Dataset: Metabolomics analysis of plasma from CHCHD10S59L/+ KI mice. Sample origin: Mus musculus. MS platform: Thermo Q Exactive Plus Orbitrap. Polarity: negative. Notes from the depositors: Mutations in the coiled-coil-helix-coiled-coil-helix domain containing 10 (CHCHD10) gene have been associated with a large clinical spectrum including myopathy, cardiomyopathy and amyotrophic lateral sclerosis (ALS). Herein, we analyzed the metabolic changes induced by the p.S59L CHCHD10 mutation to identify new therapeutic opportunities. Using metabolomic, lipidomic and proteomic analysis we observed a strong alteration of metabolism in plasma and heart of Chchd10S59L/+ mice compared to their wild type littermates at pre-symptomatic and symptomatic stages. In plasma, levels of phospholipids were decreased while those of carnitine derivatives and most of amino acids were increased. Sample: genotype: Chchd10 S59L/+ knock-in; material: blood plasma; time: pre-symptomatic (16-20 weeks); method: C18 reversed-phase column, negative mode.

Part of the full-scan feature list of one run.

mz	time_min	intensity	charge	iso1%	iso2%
308.864	0.02	3.7e6	1	6	-
336.859	0.02	7.0e6	1	8	10
326.830	0.02	1.1e6	1	10	32
134.894	0.37	1.2e6	-	-	-
99.925	0.43	2.1e6	-	-	-
118.926	0.50	1.3e6	-	-	-
114.933	0.51	2.3e6	-	-	-
116.927	0.53	4.3e7	-	-	-
117.927	0.53	5.1e6	-	-	-
144.923	0.58	2.7e6	-	-	-
207.931	0.60	8.2e6	-	-	-
235.926	0.60	1.1e7	1	4	-
261.851	0.60	3.8e6	-	-	-
352.854	0.60	3.6e6	-	-	-
246.887	0.64	2.3e6	-	-	-
365.884	0.64	2.0e6	1	8	-
230.909	0.64	1.1e6	-	-	-
275.906	0.65	2.6e6	1	15	14
291.884	0.65	1.9e6	1	6	-
304.915	0.65	1.2e7	1	5	5
418.895	0.65	5.8e6	1	20	12
402.917	0.65	4.5e6	1	29	24
146.960	0.65	3.5e6	-	-	-
434.873	0.65	2.8e6	1	9	16
548.853	0.65	2.0e6	1	21	19
405.865	0.65	1.8e6	1	22	16
421.842	0.65	1.4e6	1	7	-
532.876	0.65	1.4e6	1	37	30
288.937	0.66	1.9e7	1	13	14
272.960	0.66	1.1e7	1	23	24
174.955	0.66	3.3e7	1	4	1
130.983	0.66	2.5e6	1	15	17
225.897	0.66	1.1e6	-	-	-
115.920	0.66	2.4e7	1	12	3
356.925	0.66	2.7e6	1	16	14
99.925	0.66	2.1e6	-	-	-
372.902	0.66	1.8e6	-	-	-
486.883	0.66	1.4e6	1	22	20
113.925	0.66	1.1e6	-	-	-
158.978	0.67	1.6e7	1	2	14
132.922	0.67	3.5e6	-	-	-
440.888	0.67	2.2e6	-	-	-
159.978	0.67	2.0e6	1	15	4
424.912	0.67	1.9e6	1	18	18
226.966	0.67	8.7e6	1	12	14
242.944	0.67	7.4e6	1	5	2
508.875	0.67	1.3e6	-	-	-
576.862	0.67	1.1e6	-	-	-
294.954	0.68	5.1e6	1	15	13
378.917	0.68	4.9e6	1	12	16
362.942	0.68	4.8e6	1	18	12
310.931	0.68	3.5e6	-	-	-
446.905	0.68	1.6e6	1	12	10
514.892	0.68	1.2e6	-	-	-
530.867	0.68	1.6e6	1	13	14
598.854	0.68	1.3e6	1	16	18
462.880	0.69	1.9e6	1	11	13
394.892	0.69	3.4e6	1	8	-
326.906	0.69	1.4e6	-	-	-
452.924	0.69	1.2e6	-	-	-
682.816	0.69	1.2e6	1	20	22
614.829	0.70	1.4e6	1	14	26
478.854	0.70	1.2e6	1	10	23
546.841	0.71	1.4e6	-	-	-
410.867	0.71	1.4e6	1	9	-
688.834	0.71	1.4e6	-	-	-
604.873	0.72	1.1e6	-	-	-
856.757	0.75	1.2e6	1	27	-
704.808	0.75	3.1e6	1	13	25
384.936	0.75	3.1e6	-	-	-
536.885	0.75	2.4e6	-	-	-
486.869	0.75	1.7e6	-	-	-
684.742	0.75	2.0e6	1	12	-
772.796	0.75	1.5e6	-	-	-
114.989	0.75	1.1e6	-	-	-
468.897	0.76	5.8e6	1	8	-
620.846	0.76	3.3e6	1	12	18
586.805	0.76	2.9e6	1	10	-
788.770	0.76	2.7e6	1	28	33
316.948	0.76	1.2e7	1	6	3
568.833	0.76	1.1e7	1	10	24
652.794	0.76	7.2e6	1	13	29
552.859	0.76	6.7e6	1	11	-
636.820	0.76	6.1e6	1	14	25
720.782	0.76	4.8e6	1	18	33
804.744	0.76	3.7e6	1	28	39
112.984	0.77	1.3e8	1	2	-
264.935	0.77	3.5e7	1	5	6
248.961	0.77	3.0e7	1	5	2
348.896	0.77	2.5e7	1	6	13
332.922	0.77	2.3e7	1	6	7
416.884	0.77	1.5e7	1	7	14
500.845	0.77	1.4e7	1	9	21
432.858	0.77	1.3e7	1	9	21
484.871	0.77	1.2e7	1	8	-
364.870	0.77	1.2e7	1	6	21
196.946	0.77	1.1e7	1	4	7
400.910	0.77	9.5e6	-	-	-
668.769	0.77	5.2e6	1	11	36
448.832	0.77	5.2e6	1	8	29
